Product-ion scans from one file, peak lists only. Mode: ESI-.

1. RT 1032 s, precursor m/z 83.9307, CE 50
faint [<5%] | 66.009	66.959	68.001	68.899	73.036
intense [>30%] | 83.930

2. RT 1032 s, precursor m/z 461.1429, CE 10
faint [<5%] | 324.881	324.923	392.965	414.948
intense [>30%] | 461.142

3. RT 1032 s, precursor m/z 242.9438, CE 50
faint [<5%] | 90.971
intense [>30%] | 118.966	146.961

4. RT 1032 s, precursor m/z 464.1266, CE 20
moderate [5-30%] | 397.142
intense [>30%] | 396.138	464.125

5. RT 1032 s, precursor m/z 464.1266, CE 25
moderate [5-30%] | 397.142	464.125
intense [>30%] | 396.138

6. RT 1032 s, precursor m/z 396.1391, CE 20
faint [<5%] | 75.009	113.024	131.035	175.025	192.929	252.088
intense [>30%] | 396.138

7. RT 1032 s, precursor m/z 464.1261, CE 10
faint [<5%] | 328.902	328.957	395.842	396.888	396.943	397.146
moderate [5-30%] | 396.138
intense [>30%] | 464.125

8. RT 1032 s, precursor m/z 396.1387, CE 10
faint [<5%] | 113.024	175.024	192.928	328.903	328.957
intense [>30%] | 396.138

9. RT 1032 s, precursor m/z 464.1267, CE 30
faint [<5%] | 75.009
moderate [5-30%] | 397.142
intense [>30%] | 396.138

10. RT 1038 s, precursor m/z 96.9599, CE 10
intense [>30%] | 96.960

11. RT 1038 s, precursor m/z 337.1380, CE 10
moderate [5-30%] | 201.038	268.868	270.153
intense [>30%] | 269.150	337.138

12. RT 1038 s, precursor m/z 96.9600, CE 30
faint [<5%] | 78.959
moderate [5-30%] | 79.957
intense [>30%] | 96.960

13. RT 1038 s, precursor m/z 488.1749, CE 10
faint [<5%] | 352.917	352.939	399.146	420.840	421.190
moderate [5-30%] | 398.142	420.187
intense [>30%] | 488.174

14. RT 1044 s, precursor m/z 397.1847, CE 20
moderate [5-30%] | 210.083
intense [>30%] | 209.079

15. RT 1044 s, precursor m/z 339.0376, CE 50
faint [<5%] | 174.992	239.023
moderate [5-30%] | 244.058	271.050
intense [>30%] | 241.039	243.055

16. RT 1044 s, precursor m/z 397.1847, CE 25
faint [<5%] | 261.021
moderate [5-30%] | 210.082
intense [>30%] | 209.079

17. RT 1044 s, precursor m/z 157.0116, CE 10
moderate [5-30%] | 157.011
intense [>30%] | 89.024

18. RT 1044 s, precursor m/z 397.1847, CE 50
moderate [5-30%] | 141.092	183.100	210.083
intense [>30%] | 181.084	209.079

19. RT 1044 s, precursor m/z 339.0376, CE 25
faint [<5%] | 243.055
moderate [5-30%] | 272.053
intense [>30%] | 271.050

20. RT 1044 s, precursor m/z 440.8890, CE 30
faint [<5%] | 145.930	237.923
intense [>30%] | 174.956	304.914

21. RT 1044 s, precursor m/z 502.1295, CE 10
faint [<5%] | 103.003	113.023	176.027	304.913	365.888
moderate [5-30%] | 71.013	174.956	242.943	434.871
intense [>30%] | 175.024	502.128

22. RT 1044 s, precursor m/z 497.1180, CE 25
faint [<5%] | 113.024	194.039	387.128	408.107	430.134
moderate [5-30%] | 72.993	133.015	153.017	386.124	429.130
intense [>30%] | 154.997	193.036	215.018

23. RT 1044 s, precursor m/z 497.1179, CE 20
moderate [5-30%] | 153.017	386.124	408.105	430.133	451.112
intense [>30%] | 154.996	193.036	215.017	429.130

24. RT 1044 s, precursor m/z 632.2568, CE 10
faint [<5%] | 178.232
intense [>30%] | 632.256

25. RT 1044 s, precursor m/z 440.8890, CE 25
faint [<5%] | 235.926	305.916
moderate [5-30%] | 145.930	237.923
intense [>30%] | 174.956	304.914

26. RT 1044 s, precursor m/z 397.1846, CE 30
faint [<5%] | 261.021
moderate [5-30%] | 210.083
intense [>30%] | 209.079

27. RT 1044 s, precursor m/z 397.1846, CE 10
faint [<5%] | 397.187
moderate [5-30%] | 210.083
intense [>30%] | 209.079

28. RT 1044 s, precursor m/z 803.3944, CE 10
faint [<5%] | 102.956	104.953	112.985
intense [>30%] | 803.393

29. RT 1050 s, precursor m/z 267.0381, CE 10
faint [<5%] | 210.082
moderate [5-30%] | 221.842
intense [>30%] | 209.079	267.038

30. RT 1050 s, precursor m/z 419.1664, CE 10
faint [<5%] | 187.097	399.160
moderate [5-30%] | 209.079
intense [>30%] | 419.166

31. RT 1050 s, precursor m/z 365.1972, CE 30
faint [<5%] | 92.928	101.941	116.928	117.936	145.931	146.961	166.924	174.956	179.936	185.962	229.002	229.159	292.950	297.005	303.196	336.976
intense [>30%] | 365.197

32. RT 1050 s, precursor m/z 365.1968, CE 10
faint [<5%] | 229.952	235.926	296.882	297.900
moderate [5-30%] | 174.955
intense [>30%] | 365.196

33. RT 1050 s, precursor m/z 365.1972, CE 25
faint [<5%] | 92.928	101.941	116.928	117.936	145.931	146.961	166.924	174.956	179.936	185.962	229.913	229.952	235.926	297.005	336.976
intense [>30%] | 365.196

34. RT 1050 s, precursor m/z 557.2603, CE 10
faint [<5%] | 112.985	352.918	420.840	420.904	489.826
intense [>30%] | 557.259

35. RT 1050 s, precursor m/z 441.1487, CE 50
moderate [5-30%] | 141.092	181.084	183.100	210.083
intense [>30%] | 209.079

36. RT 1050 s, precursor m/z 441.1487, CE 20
moderate [5-30%] | 210.082	304.914
intense [>30%] | 209.079	441.148

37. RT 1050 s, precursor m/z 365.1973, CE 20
faint [<5%] | 117.936	145.931	166.924	174.956	179.936	229.913	229.952	235.926	297.005	297.900
intense [>30%] | 365.197

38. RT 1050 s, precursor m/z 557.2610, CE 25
faint [<5%] | 112.985	135.902	174.956	216.944	216.966	223.918	262.858	284.858	294.885	304.914	332.900	352.854	352.919	352.978	377.852	421.841
moderate [5-30%] | 284.932
intense [>30%] | 557.260

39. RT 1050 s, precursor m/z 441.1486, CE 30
moderate [5-30%] | 210.083	441.148
intense [>30%] | 209.079

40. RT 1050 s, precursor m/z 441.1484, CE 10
faint [<5%] | 209.079	304.914
intense [>30%] | 441.147

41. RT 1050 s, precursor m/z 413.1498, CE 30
faint [<5%] | 112.985	187.097	225.053	243.055	277.067	277.144	396.142
moderate [5-30%] | 209.079	395.138
intense [>30%] | 413.149

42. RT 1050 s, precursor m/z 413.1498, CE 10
faint [<5%] | 112.985	225.053	277.067	368.976
moderate [5-30%] | 345.054	345.131
intense [>30%] | 413.149

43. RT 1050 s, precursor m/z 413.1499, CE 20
faint [<5%] | 112.985	209.079	225.053	344.994	345.054	345.132
moderate [5-30%] | 277.067	277.145
intense [>30%] | 413.149

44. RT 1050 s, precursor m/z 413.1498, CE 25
faint [<5%] | 112.985	225.053	243.054	345.156
moderate [5-30%] | 209.079	277.067	277.144	395.138
intense [>30%] | 413.149

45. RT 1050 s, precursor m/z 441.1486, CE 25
moderate [5-30%] | 210.083	441.148
intense [>30%] | 209.079

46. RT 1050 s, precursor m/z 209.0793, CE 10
intense [>30%] | 209.079

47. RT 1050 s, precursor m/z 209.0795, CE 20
faint [<5%] | 141.092	182.088
moderate [5-30%] | 181.084	183.100
intense [>30%] | 209.079

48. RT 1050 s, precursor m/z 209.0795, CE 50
faint [<5%] | 181.084
moderate [5-30%] | 142.095
intense [>30%] | 141.092

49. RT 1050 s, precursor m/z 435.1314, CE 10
faint [<5%] | 304.913
intense [>30%] | 435.130

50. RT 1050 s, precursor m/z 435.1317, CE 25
faint [<5%] | 78.959	174.956	209.079
moderate [5-30%] | 152.996
intense [>30%] | 435.131

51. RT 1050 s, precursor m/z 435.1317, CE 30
faint [<5%] | 78.959	174.956	367.144
moderate [5-30%] | 152.995	209.079
intense [>30%] | 435.131

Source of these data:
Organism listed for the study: Homo sapiens
Title: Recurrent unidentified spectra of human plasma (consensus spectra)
